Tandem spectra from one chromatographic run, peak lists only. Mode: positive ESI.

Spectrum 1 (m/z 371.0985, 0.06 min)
mz_array = np.array([91.0570,149.0441,266.9975,268.9770,281.0506,285.0080,299.0606,339.0372,355.0676])
intensity_array = np.array([15,2,5,6,3,100,5,2,40])

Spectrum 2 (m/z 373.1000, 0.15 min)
mz_array = np.array([91.0570,93.0541,111.0435,129.0537,169.0849,187.0955,227.1260,245.1366,255.2337,268.9965,270.9762,283.2617,285.0081,286.0081,287.0051,301.0555,354.3739,357.0656])
intensity_array = np.array([18,4,22,3,11,54,5,3,3,4,5,23,28,19,100,4,3,54])

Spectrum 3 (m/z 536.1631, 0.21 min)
mz_array = np.array([149.0442,167.0547,184.0724,221.0833,223.0626,225.0418,239.0938,281.0499,299.0604,326.9644,341.0162,344.9749,355.0674,359.0269,415.0343])
intensity_array = np.array([45,15,2,10,8,3,6,60,100,3,7,25,2,15,34])

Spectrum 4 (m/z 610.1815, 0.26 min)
mz_array = np.array([91.0569,149.0440,167.0543,184.0718,221.0829,239.0937,268.9770,281.0493,285.0080,299.0599,344.9749,355.0677,400.9825,415.0327,418.9926])
intensity_array = np.array([4,14,4,3,26,14,2,11,37,23,6,100,11,9,8])

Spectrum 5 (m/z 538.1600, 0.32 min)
mz_array = np.array([149.0440,151.0405,167.0546,169.0510,221.0835,223.0630,281.0496,282.0499,283.0466,299.0599,300.0609,301.0571,344.9735,346.9722,361.0243,417.0322,521.9126,522.9139])
intensity_array = np.array([66,18,23,11,12,14,49,25,54,82,40,100,15,36,21,64,14,11])

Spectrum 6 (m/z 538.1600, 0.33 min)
mz_array = np.array([281.0356,282.0351,283.0120,505.0726,519.4125,520.3778,521.1494,521.9672,529.0972])
intensity_array = np.array([8,4,12,35,7,18,100,2,2])

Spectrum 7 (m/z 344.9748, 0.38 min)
mz_array = np.array([213.2353,233.1337,257.0542,271.1979,283.2798,285.0992,288.3166,299.1963,301.0830,309.1802,314.9922,317.1170,326.1639,327.1334,328.1890,328.9818,336.1955])
intensity_array = np.array([3,4,3,2,4,3,2,3,5,6,3,3,11,100,10,10,3])

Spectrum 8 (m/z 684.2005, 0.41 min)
mz_array = np.array([91.0573,149.0441,167.0552,221.0830,225.0415,227.0169,239.0938,281.0495,285.0076,299.0603,324.9855,341.0162,342.9937,355.0684,359.0265,400.9853,672.9972,678.0903])
intensity_array = np.array([12,32,11,25,31,4,15,12,32,16,5,40,5,25,100,5,4,4])

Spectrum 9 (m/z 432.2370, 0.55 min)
mz_array = np.array([318.9823,320.8995,321.9167,322.9005,343.0617,344.0452,370.1931,372.1578,386.2535,388.1779,396.2333,397.2335,413.3984,414.2195,415.2138,416.1308,423.3437,424.2846])
intensity_array = np.array([2,14,3,9,2,4,2,3,4,5,5,6,4,50,100,2,6,3])

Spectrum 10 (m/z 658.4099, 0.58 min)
mz_array = np.array([597.2471,598.3618,599.3300,605.4957,614.3119,615.2980,622.5262,623.3678,627.6010,632.1005,636.2563,639.4177,640.3656,641.4460,645.7275,646.6457,649.1122,650.0134])
intensity_array = np.array([6,7,6,10,16,9,12,25,8,5,5,15,82,97,26,9,17,100])

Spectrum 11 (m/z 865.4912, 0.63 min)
mz_array = np.array([309.2604,680.4163,708.3859,750.6030,782.9455,803.8360,821.4728,826.0417,829.5321,830.5283,833.0336,839.0585,844.3191,847.4389,848.1970,849.2189,854.7149,856.2808])
intensity_array = np.array([7,7,5,8,6,5,8,7,13,6,6,6,12,60,100,12,18,20])

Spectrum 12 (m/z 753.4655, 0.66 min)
mz_array = np.array([655.5560,682.1640,690.4171,693.3058,700.4177,709.5253,710.4725,717.4889,718.3585,732.0087,733.5776,734.8498,735.4623,736.3117,737.1382,741.0278,744.2668,745.2057])
intensity_array = np.array([14,12,8,9,9,11,9,18,15,8,9,12,100,42,8,8,26,10])

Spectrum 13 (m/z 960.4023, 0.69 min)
mz_array = np.array([252.1184,601.3168,860.8904,879.5186,900.7610,915.6223,917.9856,923.3233,925.5996,934.4008,942.5644,943.7300,945.0405,946.2155,948.0504,949.1461,952.2597,956.6096])
intensity_array = np.array([15,14,17,69,14,22,37,35,23,33,62,100,47,14,24,15,18,16])

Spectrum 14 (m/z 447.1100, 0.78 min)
mz_array = np.array([289.0274,341.1105,343.0469,403.2130,416.2275,428.3147,429.2279,430.3805,431.1277,438.4199])
intensity_array = np.array([4,2,4,4,7,5,24,13,100,6])

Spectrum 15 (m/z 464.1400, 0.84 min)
mz_array = np.array([91.9296,109.9603,156.0732,166.8424,167.0942,188.7891,263.0424,398.3042,404.9362,421.3297,433.9149,446.0004])
intensity_array = np.array([33,32,32,33,31,32,36,34,100,39,47,54])

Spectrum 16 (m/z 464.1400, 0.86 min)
mz_array = np.array([123.0380,171.0985,270.2944,349.9164,364.7588,404.0406,405.3997,420.3143,421.1317,428.4500,429.3765,436.3370,442.0053,445.1954,446.1920,447.1476,447.8255,455.3797])
intensity_array = np.array([4,5,4,4,4,4,4,6,7,10,10,9,8,7,84,100,7,20])

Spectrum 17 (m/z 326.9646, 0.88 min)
mz_array = np.array([95.0853,98.9838,109.1008,123.1166,153.0697,174.9911,233.0355,251.0472,285.0086,308.0609,311.9394,326.9607])
intensity_array = np.array([3,72,4,2,3,19,5,2,2,2,2,100])

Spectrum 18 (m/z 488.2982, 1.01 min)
mz_array = np.array([359.0797,369.0864,401.0477,403.0091,415.1879,416.3455,429.3111,430.3531,431.2532,444.2956,445.2284,453.3188,470.2010,471.2173,472.3696,477.1318,479.0146,480.0086])
intensity_array = np.array([6,7,10,6,100,6,7,6,6,18,19,6,71,62,9,8,15,8])

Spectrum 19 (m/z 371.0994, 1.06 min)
mz_array = np.array([91.0571,266.9976,268.2618,268.9771,281.0497,285.0081,299.0602,339.0362,355.0678])
intensity_array = np.array([14,6,3,9,2,100,5,2,38])

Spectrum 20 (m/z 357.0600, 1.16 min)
mz_array = np.array([91.0570,93.0537,108.0439,263.0455,268.9938,270.9741,285.0080,286.0080,287.0051,341.0338,357.0649])
intensity_array = np.array([16,4,17,3,4,9,30,25,100,5,86])

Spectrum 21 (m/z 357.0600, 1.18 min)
mz_array = np.array([113.1326,115.1082,227.0970,245.1721,267.1306,268.1682,268.9733,285.3399,286.9623,297.2050,313.2956,315.1114,321.1620,327.0102,338.2459,339.2360,340.2782,341.1574])
intensity_array = np.array([6,6,7,12,24,11,56,5,18,11,6,6,15,5,7,100,29,14])

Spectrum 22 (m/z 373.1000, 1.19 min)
mz_array = np.array([91.0570,111.0437,134.8970,152.8351,187.0955,227.1230,283.2621,285.0081,286.0068,287.0056,342.9313,357.0659,362.0610])
intensity_array = np.array([19,14,4,5,31,5,19,22,18,100,4,56,4])

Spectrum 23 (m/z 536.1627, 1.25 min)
mz_array = np.array([149.0442,167.0547,221.0831,223.0625,225.0419,239.0938,281.0498,299.0603,326.9646,341.0162,344.9747,359.0265,415.0344,520.9151])
intensity_array = np.array([40,15,11,9,3,7,60,100,2,8,24,14,33,9])

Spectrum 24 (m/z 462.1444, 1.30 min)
mz_array = np.array([267.2220,321.0424,345.3062,387.3409,416.3245,417.2790,418.2966,427.2637,429.0303,431.4568,433.5091,434.3019,435.7790,439.9281,444.2416,445.1111,453.0926,453.7906])
intensity_array = np.array([3,3,3,3,3,5,7,5,5,2,3,3,2,2,31,100,9,5])

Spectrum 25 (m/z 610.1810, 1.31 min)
mz_array = np.array([91.0570,149.0441,167.0539,221.0832,239.0935,281.0492,285.0081,299.0601,344.9739,355.0679,400.9827,415.0337,418.9916,425.3251])
intensity_array = np.array([5,13,4,25,14,13,36,22,6,100,8,8,7,4])

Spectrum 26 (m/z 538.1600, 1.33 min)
mz_array = np.array([149.0442,151.0407,167.0548,221.0838,281.0494,282.0494,283.0469,299.0602,300.0612,301.0573,344.9745,346.9724,361.0254,416.0360,417.0324,460.9467,521.9174,522.9143])
intensity_array = np.array([66,16,22,13,47,22,57,85,41,100,10,33,20,12,59,18,30,23])

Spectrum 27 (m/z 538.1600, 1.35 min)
mz_array = np.array([281.0592,282.0131,283.0590,433.3226,504.5217,505.1408,519.2656,520.2497,521.1483,521.7540,523.1077,529.0649])
intensity_array = np.array([7,5,11,3,2,36,5,18,100,6,2,2])

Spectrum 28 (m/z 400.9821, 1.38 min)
mz_array = np.array([198.9999,213.0756,273.3036,283.3365,299.2189,300.1524,301.2365,327.1012,329.1702,341.1200,354.3242,359.2349,364.7270,382.3308,383.2204,384.1735,385.9199,392.7458])
intensity_array = np.array([11,7,9,10,25,45,18,7,8,11,8,9,11,29,100,21,27,9])

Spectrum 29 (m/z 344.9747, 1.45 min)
mz_array = np.array([226.1135,233.0200,270.9688,285.2149,288.7234,299.1247,301.1341,310.2470,313.1454,315.0352,326.1826,327.1209,328.1139,328.9865])
intensity_array = np.array([4,4,3,3,3,3,2,2,4,3,15,100,11,15])

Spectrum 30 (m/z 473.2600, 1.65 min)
mz_array = np.array([243.0968,261.1307,291.7680,393.3265,397.2643,413.1779,415.2249,416.3112,417.2125,419.8300,427.1780,429.2842,431.1819,437.2206,442.4217,455.2510,456.2234,458.0455])
intensity_array = np.array([8,8,8,7,7,41,17,19,40,9,16,36,35,19,8,100,58,9])

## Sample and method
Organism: Homo sapiens
MS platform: LTQ Orbitrap Velos
Study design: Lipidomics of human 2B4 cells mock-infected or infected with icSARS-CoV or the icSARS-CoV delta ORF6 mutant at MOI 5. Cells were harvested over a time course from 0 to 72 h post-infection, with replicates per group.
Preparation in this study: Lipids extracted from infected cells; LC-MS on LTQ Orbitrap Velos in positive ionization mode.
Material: cells
Time: 0 h post-infection
Strain: 2B4
Dose: MOI 5
Treatment: icSARS-CoV infection
Method: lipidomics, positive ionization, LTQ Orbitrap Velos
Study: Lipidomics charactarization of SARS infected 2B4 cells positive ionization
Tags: proteomics
MassIVE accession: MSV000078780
